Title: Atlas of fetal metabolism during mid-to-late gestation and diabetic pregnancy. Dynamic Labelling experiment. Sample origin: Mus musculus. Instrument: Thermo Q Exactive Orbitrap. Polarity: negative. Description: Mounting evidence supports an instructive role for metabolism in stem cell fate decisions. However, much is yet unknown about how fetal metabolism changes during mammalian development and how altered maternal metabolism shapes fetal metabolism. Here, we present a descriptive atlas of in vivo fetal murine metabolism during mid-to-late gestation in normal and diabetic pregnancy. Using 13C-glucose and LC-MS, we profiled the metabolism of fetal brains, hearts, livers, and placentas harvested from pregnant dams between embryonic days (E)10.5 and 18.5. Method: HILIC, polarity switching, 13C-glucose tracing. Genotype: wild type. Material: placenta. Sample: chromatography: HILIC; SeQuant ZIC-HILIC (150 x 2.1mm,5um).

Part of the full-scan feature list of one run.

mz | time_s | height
139.050 | 238 | 1.4e4
187.071 | 238 | 1.3e4
156.102 | 241 | 1.8e5
326.123 | 241 | 1.0e5
253.130 | 241 | 4.4e4
235.071 | 241 | 3.2e4
316.176 | 241 | 3.1e4
216.087 | 241 | 3.0e4
240.142 | 241 | 1.8e4
197.056 | 241 | 1.8e4
408.140 | 244 | 1.6e5
224.022 | 244 | 1.5e5
150.022 | 244 | 1.1e5
338.036 | 244 | 8.6e4
203.102 | 244 | 8.0e4
172.096 | 244 | 7.5e4
265.043 | 244 | 6.5e4
425.012 | 244 | 6.2e4
454.149 | 244 | 5.5e4
375.158 | 244 | 5.2e4
204.063 | 244 | 4.5e4
239.070 | 244 | 4.3e4
110.023 | 244 | 3.6e4
200.055 | 244 | 3.6e4
282.134 | 244 | 3.5e4
413.167 | 244 | 3.0e4
208.027 | 244 | 2.8e4
123.044 | 244 | 2.8e4
199.071 | 244 | 2.8e4
255.063 | 244 | 2.6e4
173.081 | 244 | 2.5e4
206.012 | 244 | 2.0e4
269.066 | 244 | 1.9e4
292.139 | 248 | 2.2e5
245.077 | 248 | 1.9e5
341.078 | 248 | 1.5e5
129.018 | 248 | 1.3e5
281.035 | 248 | 9.5e4
239.033 | 248 | 9.4e4
327.084 | 248 | 5.9e4
392.030 | 248 | 4.9e4
296.099 | 248 | 4.9e4
199.037 | 248 | 4.5e4
263.022 | 248 | 3.6e4
110.035 | 248 | 2.6e4
199.953 | 248 | 2.4e4
406.901 | 248 | 2.1e4
469.011 | 248 | 2.1e4
185.044 | 248 | 2.0e4
167.070 | 248 | 1.2e4
89.013 | 251 | 1.0e5
89.032 | 251 | 8.7e4
89.030 | 251 | 7.7e4
470.007 | 251 | 6.9e4
253.076 | 251 | 6.8e4
300.038 | 251 | 2.9e4
260.917 | 251 | 2.7e4
72.992 | 251 | 2.3e4
192.065 | 251 | 2.1e4
207.138 | 251 | 1.6e4
192.997 | 254 | 2.0e5
71.012 | 254 | 1.5e5
350.108 | 254 | 1.2e5
166.007 | 254 | 1.0e5
348.951 | 254 | 9.3e4
287.989 | 254 | 9.2e4
232.923 | 254 | 9.2e4
273.985 | 254 | 7.5e4
198.112 | 254 | 7.5e4
272.972 | 254 | 7.1e4
94.037 | 254 | 6.9e4
114.023 | 254 | 6.0e4
192.000 | 254 | 4.7e4
366.962 | 254 | 4.6e4
358.879 | 254 | 4.4e4
248.149 | 254 | 4.3e4
330.941 | 254 | 4.2e4
298.159 | 254 | 4.0e4
336.072 | 254 | 3.9e4
237.004 | 254 | 3.6e4
133.030 | 254 | 3.0e4
289.985 | 254 | 2.9e4
111.044 | 254 | 2.8e4
127.039 | 254 | 2.8e4
335.901 | 254 | 2.6e4
262.086 | 254 | 2.1e4
296.113 | 254 | 2.1e4
219.113 | 254 | 1.9e4
136.050 | 254 | 1.7e4
411.088 | 254 | 1.6e4
180.065 | 254 | 1.5e4
171.999 | 254 | 1.5e4
328.044 | 258 | 1.8e5
217.034 | 258 | 1.5e5
346.118 | 258 | 1.4e5
336.897 | 258 | 1.2e5
271.974 | 258 | 1.2e5
89.014 | 258 | 9.9e4
324.074 | 258 | 8.7e4
293.051 | 258 | 7.9e4
257.924 | 258 | 6.8e4
201.056 | 258 | 5.7e4
176.070 | 258 | 5.1e4
235.081 | 258 | 4.3e4
346.056 | 258 | 3.9e4
353.032 | 258 | 3.5e4
167.053 | 258 | 3.2e4
316.879 | 258 | 2.4e4
228.069 | 258 | 2.3e4
223.038 | 261 | 1.6e5
73.028 | 261 | 8.1e4
359.124 | 261 | 6.9e4
372.969 | 261 | 6.4e4
162.022 | 261 | 4.0e4
175.023 | 261 | 3.9e4
197.004 | 261 | 3.4e4
301.056 | 261 | 2.9e4
343.062 | 261 | 2.7e4
116.958 | 261 | 2.1e4
204.087 | 264 | 2.2e5
146.044 | 264 | 2.2e5
360.070 | 264 | 1.6e5
208.933 | 264 | 1.0e5
229.047 | 264 | 5.7e4
174.076 | 264 | 5.7e4
202.028 | 264 | 5.7e4
161.044 | 264 | 5.6e4
113.023 | 264 | 5.1e4
224.012 | 264 | 4.6e4
248.053 | 264 | 4.5e4
136.027 | 264 | 4.5e4
210.930 | 264 | 4.4e4
417.179 | 264 | 4.2e4
375.021 | 264 | 4.1e4
330.130 | 264 | 3.7e4
166.045 | 264 | 3.4e4
171.006 | 264 | 2.7e4
253.118 | 264 | 2.3e4
108.020 | 264 | 2.3e4
172.991 | 264 | 2.0e4
328.168 | 264 | 1.9e4
163.039 | 264 | 1.8e4
437.072 | 264 | 1.7e4
120.995 | 264 | 1.7e4
223.108 | 264 | 1.6e4
164.983 | 264 | 1.5e4
127.896 | 264 | 1.4e4
298.023 | 268 | 2.0e5
226.082 | 268 | 1.6e5
246.056 | 268 | 1.4e5
196.064 | 268 | 7.4e4
219.076 | 268 | 5.9e4
166.060 | 268 | 4.0e4
134.893 | 268 | 2.5e4
312.908 | 268 | 2.2e4
317.124 | 271 | 1.3e5
273.076 | 271 | 1.1e5
168.057 | 271 | 3.3e4
235.038 | 271 | 3.0e4
173.983 | 271 | 2.7e4
105.044 | 271 | 1.6e4
192.032 | 271 | 1.6e4
130.078 | 271 | 1.5e4
119.034 | 274 | 1.7e5
116.034 | 274 | 1.7e5
79.955 | 274 | 8.1e4
230.114 | 274 | 7.9e4
106.979 | 274 | 3.7e4
144.044 | 277 | 1.3e5
207.076 | 277 | 1.2e5
146.060 | 277 | 1.2e5
270.101 | 277 | 1.1e5
184.071 | 277 | 1.0e5
237.091 | 277 | 7.8e4
140.082 | 277 | 7.6e4
144.974 | 277 | 6.1e4
248.077 | 277 | 4.7e4
142.995 | 277 | 4.4e4
220.092 | 277 | 4.4e4
218.066 | 277 | 2.9e4
183.026 | 277 | 2.8e4
166.059 | 277 | 2.6e4
415.182 | 277 | 2.6e4
181.035 | 277 | 2.5e4
281.150 | 277 | 1.9e4
202.107 | 281 | 1.4e5
160.096 | 281 | 9.7e4
178.053 | 281 | 9.0e4
264.108 | 281 | 7.4e4
158.117 | 281 | 6.9e4
150.016 | 281 | 6.0e4
173.092 | 281 | 5.5e4
236.104 | 281 | 5.3e4
199.071 | 281 | 4.8e4
149.043 | 281 | 4.7e4
170.045 | 281 | 3.2e4
207.043 | 281 | 2.7e4
152.047 | 281 | 2.6e4
220.118 | 281 | 1.8e4
265.119 | 281 | 1.8e4
94.976 | 281 | 1.3e4
89.041 | 281 | 1.0e4
322.113 | 284 | 1.4e5
176.055 | 284 | 9.5e4
129.031 | 284 | 5.4e4
966.581 | 284 | 3.8e4
308.124 | 284 | 3.6e4
199.096 | 284 | 2.6e4
136.006 | 284 | 2.4e4
302.051 | 284 | 2.2e4
208.097 | 284 | 2.0e4
110.071 | 284 | 1.9e4
181.086 | 284 | 1.5e4
241.144 | 284 | 1.1e4
116.065 | 287 | 8.0e4
126.904 | 287 | 7.5e4
256.058 | 287 | 6.5e4
294.178 | 287 | 5.7e4
227.091 | 287 | 5.3e4
231.098 | 287 | 5.3e4
215.103 | 287 | 5.2e4
131.083 | 287 | 5.1e4
130.090 | 287 | 5.1e4
173.044 | 287 | 4.5e4
116.074 | 287 | 4.3e4
470.187 | 287 | 3.6e4
182.048 | 287 | 3.1e4
244.118 | 287 | 3.1e4
310.129 | 287 | 2.7e4
125.899 | 287 | 2.7e4
116.064 | 287 | 2.7e4
411.126 | 287 | 2.6e4
200.103 | 287 | 2.3e4
201.087 | 287 | 2.1e4
109.028 | 287 | 2.0e4
247.045 | 287 | 1.8e4
114.055 | 287 | 1.5e4
331.267 | 287 | 1.5e4
282.097 | 287 | 1.4e4
196.097 | 287 | 1.4e4
242.175 | 287 | 1.4e4
139.039 | 287 | 1.3e4
88.039 | 290 | 1.9e5
139.050 | 290 | 1.6e5
118.049 | 290 | 1.6e5
384.151 | 290 | 1.1e5
253.049 | 290 | 7.5e4
295.150 | 290 | 6.9e4
157.097 | 290 | 6.7e4
86.023 | 290 | 5.8e4
170.081 | 290 | 4.8e4
190.071 | 290 | 4.5e4
325.113 | 290 | 4.2e4
267.085 | 290 | 4.0e4
128.070 | 290 | 3.8e4
187.060 | 290 | 3.8e4
215.091 | 290 | 3.6e4
84.008 | 290 | 3.4e4
192.102 | 290 | 3.3e4
162.076 | 290 | 3.3e4
265.093 | 290 | 3.0e4
211.108 | 290 | 2.9e4
155.081 | 290 | 2.7e4
283.133 | 290 | 2.4e4
212.059 | 290 | 2.4e4
172.060 | 290 | 2.4e4
266.089 | 290 | 2.3e4
501.230 | 290 | 2.3e4
730.368 | 290 | 2.3e4
218.102 | 290 | 2.2e4
262.144 | 290 | 2.1e4
121.039 | 290 | 1.8e4
281.088 | 290 | 1.8e4
133.064 | 290 | 1.6e4
144.065 | 290 | 1.5e4
125.023 | 290 | 1.5e4
143.045 | 290 | 1.4e4
374.244 | 290 | 1.4e4
191.106 | 290 | 1.0e4
880.544 | 293 | 1.8e5
763.465 | 293 | 1.5e5
310.096 | 293 | 1.3e5
529.307 | 293 | 1.1e5
646.386 | 293 | 9.7e4
116.066 | 293 | 8.6e4
268.070 | 293 | 8.6e4
997.622 | 293 | 7.0e4
134.081 | 293 | 6.2e4
117.067 | 293 | 5.0e4
201.112 | 293 | 5.0e4
188.092 | 293 | 4.6e4
190.053 | 293 | 4.0e4
114.935 | 293 | 3.8e4
168.040 | 293 | 3.7e4
235.008 | 293 | 3.6e4
240.142 | 293 | 2.5e4
116.078 | 293 | 2.2e4
96.983 | 293 | 2.1e4
170.094 | 293 | 2.0e4
434.211 | 293 | 1.9e4
168.080 | 293 | 1.7e4
146.081 | 293 | 1.7e4
613.289 | 293 | 1.6e4
254.103 | 293 | 1.4e4
99.019 | 293 | 1.2e4
100.039 | 296 | 2.0e5
253.018 | 296 | 2.0e5
322.059 | 296 | 1.9e5
127.050 | 296 | 1.1e5
82.028 | 296 | 7.6e4
185.092 | 296 | 5.4e4
252.022 | 296 | 5.1e4
201.076 | 296 | 3.7e4
343.113 | 296 | 3.0e4
185.056 | 296 | 3.0e4
225.076 | 296 | 1.9e4
267.053 | 296 | 1.8e4
847.448 | 296 | 1.7e4
175.060 | 296 | 1.7e4
216.087 | 296 | 1.7e4
221.081 | 296 | 1.5e4
123.007 | 296 | 9.6e3
145.060 | 299 | 1.9e5
182.012 | 299 | 1.8e5
406.133 | 299 | 6.3e4
70.028 | 299 | 4.7e4
187.084 | 299 | 4.4e4
142.991 | 299 | 4.2e4
169.060 | 299 | 3.4e4
215.066 | 299 | 2.8e4
134.864 | 299 | 2.2e4
261.054 | 299 | 2.0e4
241.071 | 299 | 1.8e4
283.068 | 299 | 1.1e4
116.049 | 302 | 2.1e5
104.034 | 302 | 1.4e5
119.034 | 302 | 1.3e5
84.044 | 302 | 9.9e4
192.032 | 302 | 6.7e4
142.065 | 302 | 6.0e4
478.160 | 302 | 5.4e4
159.091 | 302 | 4.6e4
447.208 | 302 | 3.8e4
289.055 | 302 | 3.6e4
204.079 | 302 | 3.2e4
186.076 | 302 | 3.0e4
134.972 | 302 | 2.6e4
250.056 | 302 | 2.4e4
180.988 | 302 | 1.5e4
149.985 | 302 | 1.4e4
195.043 | 305 | 1.8e5
278.124 | 305 | 1.5e5
173.055 | 305 | 1.2e5
366.103 | 305 | 9.2e4
392.125 | 305 | 8.7e4
338.072 | 305 | 8.4e4
158.081 | 305 | 8.0e4
265.056 | 305 | 6.9e4
176.001 | 305 | 6.4e4
241.038 | 305 | 5.7e4
174.016 | 305 | 3.3e4
390.133 | 305 | 3.3e4
337.086 | 305 | 3.2e4
203.090 | 305 | 2.3e4
210.043 | 305 | 1.9e4
418.183 | 305 | 1.7e4
134.035 | 305 | 1.5e4
203.066 | 308 | 1.8e5
185.021 | 308 | 1.2e5
154.050 | 308 | 9.5e4
186.112 | 308 | 8.9e4
336.032 | 308 | 7.0e4
377.047 | 308 | 6.1e4
106.979 | 308 | 5.9e4
110.060 | 308 | 4.4e4
216.098 | 308 | 3.1e4
457.155 | 308 | 2.7e4
275.934 | 308 | 2.2e4
302.927 | 308 | 1.9e4
194.117 | 308 | 1.1e4
337.043 | 311 | 2.0e5
226.995 | 311 | 1.6e5
102.018 | 311 | 9.6e4
228.992 | 311 | 5.1e4
176.031 | 311 | 3.5e4
365.134 | 311 | 3.3e4
256.093 | 311 | 3.2e4
221.065 | 311 | 3.0e4
216.024 | 311 | 2.9e4
158.060 | 311 | 2.8e4
141.066 | 311 | 2.8e4
208.985 | 311 | 2.5e4
308.077 | 311 | 2.3e4
132.922 | 311 | 2.0e4
124.970 | 311 | 1.9e4
250.947 | 311 | 1.6e4
164.983 | 311 | 1.3e4
155.045 | 315 | 7.5e4
173.956 | 315 | 6.4e4
230.102 | 315 | 6.1e4
